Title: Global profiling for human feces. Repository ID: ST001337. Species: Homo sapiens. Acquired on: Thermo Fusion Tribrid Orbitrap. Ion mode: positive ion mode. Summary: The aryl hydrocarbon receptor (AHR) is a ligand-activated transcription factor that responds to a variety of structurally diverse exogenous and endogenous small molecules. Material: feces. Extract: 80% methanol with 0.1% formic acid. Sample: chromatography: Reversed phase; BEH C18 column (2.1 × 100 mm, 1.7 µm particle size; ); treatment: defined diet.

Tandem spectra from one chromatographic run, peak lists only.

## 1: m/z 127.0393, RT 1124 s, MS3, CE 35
84.9456	0.18
100.0208	0.20
127.0388	1.00

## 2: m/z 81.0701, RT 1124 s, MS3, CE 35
50.3126	0.80
51.2118	0.77
51.7707	0.62
52.0777	0.83
54.5105	0.73
56.1008	0.92
60.7779	0.68
64.9690	0.82
64.9785	0.69
65.7617	1.00
66.9305	0.79
67.4022	0.73
71.5650	0.66
72.1595	0.68
73.8726	0.69
79.4392	0.63
79.4938	0.63

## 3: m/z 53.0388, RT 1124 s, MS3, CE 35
50.1803	1.00
50.6083	0.80
50.8579	0.87
51.5351	0.82

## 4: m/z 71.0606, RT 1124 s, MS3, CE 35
56.0373	0.45
60.7608	0.27
71.0606	1.00

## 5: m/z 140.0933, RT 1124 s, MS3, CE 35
71.0603	1.00
71.5382	0.65
136.0725	0.58
140.0934	0.74

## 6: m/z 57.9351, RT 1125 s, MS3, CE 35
57.9352	1.00

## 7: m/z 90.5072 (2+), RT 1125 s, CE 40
50.6216	0.11
54.8850	0.11
56.9650	0.25
57.9351	1.00
72.0811	0.68
97.0100	0.35
101.6180	0.14
108.5176	0.14
115.9642	0.80
116.9723	0.54
133.9751	0.30
138.2607	0.11
150.5578	0.13
156.9914	0.16
166.8455	0.15
171.8245	0.14
178.2772	0.28
178.2935	0.12
179.9534	0.14

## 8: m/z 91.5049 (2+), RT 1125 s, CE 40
59.9306	1.00
60.3615	0.33
66.7649	0.31
84.6154	0.30
88.1708	0.30
89.0019	0.48
117.9601	0.76
144.0168	0.36
154.2029	0.34
178.2879	0.74

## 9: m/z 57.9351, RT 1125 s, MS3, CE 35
50.1629	0.82
50.3208	0.85
53.0768	0.88
54.9053	1.00

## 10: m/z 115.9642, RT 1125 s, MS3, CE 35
57.6729	0.92
57.9353	0.99
67.4799	0.87
95.3224	1.00

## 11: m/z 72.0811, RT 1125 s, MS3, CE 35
50.4473	0.69
52.7415	0.72
52.8609	0.92
52.9256	0.73
53.8874	0.67
57.5765	0.91
58.6804	0.70
61.4679	0.98
61.4749	0.87
61.6053	0.86
62.5083	0.82
63.3103	0.93
65.0993	1.00
69.2071	0.80

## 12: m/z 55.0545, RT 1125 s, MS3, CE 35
50.6508	0.95
50.7920	0.97
51.6493	0.84
51.7976	1.00
53.0903	0.83

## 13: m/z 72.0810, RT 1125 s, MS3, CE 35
51.3866	0.24
55.0549	0.44
56.2724	0.31
72.0812	1.00

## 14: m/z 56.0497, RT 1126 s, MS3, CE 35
54.8594	0.58
56.0503	1.00

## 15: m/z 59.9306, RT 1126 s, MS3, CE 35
53.9208	1.00

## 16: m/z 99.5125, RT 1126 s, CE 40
57.0452	1.00
76.0268	0.66

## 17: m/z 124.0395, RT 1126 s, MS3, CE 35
78.0340	0.30
80.0499	0.54
101.6075	0.11
124.0398	1.00

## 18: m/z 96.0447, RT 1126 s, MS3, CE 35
56.5826	0.09
68.0499	0.14
78.0344	0.12
96.0444	1.00

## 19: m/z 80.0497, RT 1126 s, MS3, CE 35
50.8702	0.05
53.0389	0.18
80.0496	1.00

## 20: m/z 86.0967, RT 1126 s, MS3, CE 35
60.2114	0.89
82.2947	1.00

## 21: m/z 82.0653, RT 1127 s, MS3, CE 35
55.0545	0.92
79.6805	1.00

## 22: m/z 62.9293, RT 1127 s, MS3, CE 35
51.5592	0.36
62.9294	1.00

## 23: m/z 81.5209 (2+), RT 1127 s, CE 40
53.0389	0.08
55.2828	0.05
55.6016	0.06
56.9651	1.00
58.5049	0.40
66.8934	0.05
67.5103	0.22
67.5882	0.06
79.0181	0.06
79.0553	0.06
88.9212	0.05
133.8555	0.06

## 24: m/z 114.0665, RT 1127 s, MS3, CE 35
51.5802	0.77
57.1388	0.91
57.4948	0.82
58.4049	0.87
58.5319	0.84
61.6655	0.93
61.7970	0.80
62.1859	0.81
63.4352	0.81
70.8204	0.93
83.2388	0.85
87.5827	0.81
91.3237	1.00
93.3691	0.87
107.2271	0.91

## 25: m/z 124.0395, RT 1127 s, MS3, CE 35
78.0342	0.20
80.0497	0.42
96.0448	0.12
124.0396	1.00

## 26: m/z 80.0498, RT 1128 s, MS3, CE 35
53.0390	0.14
56.8440	0.05
80.0497	1.00

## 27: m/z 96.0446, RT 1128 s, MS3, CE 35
55.7047	0.11
62.7402	0.09
78.0344	0.28
87.0747	0.10
96.0445	1.00

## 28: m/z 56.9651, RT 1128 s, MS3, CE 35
50.0153	0.25
50.4932	0.29
51.9094	0.26
52.0968	0.30
53.4093	0.29
54.6011	0.24
55.1175	0.34
56.9651	1.00

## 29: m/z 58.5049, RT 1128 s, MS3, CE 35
52.1375	1.00

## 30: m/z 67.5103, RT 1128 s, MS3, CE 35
50.2295	0.63
50.9049	0.73
51.4354	0.82
52.3441	0.69
53.9032	0.79
54.5011	1.00
56.1117	0.76
56.4979	0.72
58.5956	0.79
59.7001	0.60
60.5398	0.64
63.8199	0.81
65.3079	0.83

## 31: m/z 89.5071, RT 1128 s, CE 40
57.6244	0.34
71.9407	0.49
72.0812	0.45
72.9375	1.00

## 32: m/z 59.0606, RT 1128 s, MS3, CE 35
50.1225	0.83
50.2171	0.84
54.0628	0.83
55.7525	0.74
56.3071	1.00
57.0071	0.89

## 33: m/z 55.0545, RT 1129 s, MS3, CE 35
51.4980	0.80
52.4618	1.00

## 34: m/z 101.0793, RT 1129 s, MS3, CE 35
51.6425	1.00
51.6757	0.92
54.5006	0.83
56.0535	0.88
58.1434	0.73
58.7906	0.73
60.0321	0.90
66.7396	0.83
67.9220	0.86
68.0063	0.74
69.3901	0.81
70.4515	0.79
71.3807	0.79
74.8943	0.76
81.3226	0.88
84.4134	0.81
87.7136	0.92
91.8307	0.83
93.3583	0.75
94.3428	0.83
94.8683	0.75
95.6043	0.79

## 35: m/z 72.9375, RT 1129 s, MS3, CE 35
50.5495	0.87
52.5889	1.00
52.8850	0.79
52.8902	0.86
54.4503	0.83
55.2304	0.78
58.4715	0.74
58.5067	0.75
59.0167	0.79
59.4474	0.93
59.7683	0.68
60.0782	0.71
62.5651	0.98
67.2614	0.77
69.0161	0.81
70.5362	0.82

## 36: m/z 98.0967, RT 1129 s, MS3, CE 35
56.2853	0.42
70.0655	0.46
98.0967	1.00

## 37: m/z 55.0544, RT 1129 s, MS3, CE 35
54.1626	1.00
54.1792	1.00

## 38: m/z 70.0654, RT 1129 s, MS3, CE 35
51.4379	0.75
51.6572	0.71
54.4838	1.00
55.9181	0.89
62.0439	0.73
62.4871	0.94
62.7474	0.81
66.8421	0.77
70.0652	0.91

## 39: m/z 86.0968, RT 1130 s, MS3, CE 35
63.3007	0.93
72.5846	1.00

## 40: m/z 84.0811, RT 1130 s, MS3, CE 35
53.0735	0.04
53.2231	0.04
54.3518	0.04
55.0547	0.07
56.0498	0.54
63.5712	0.04
67.0544	0.06
67.2777	0.04
74.3220	0.04
84.0810	1.00
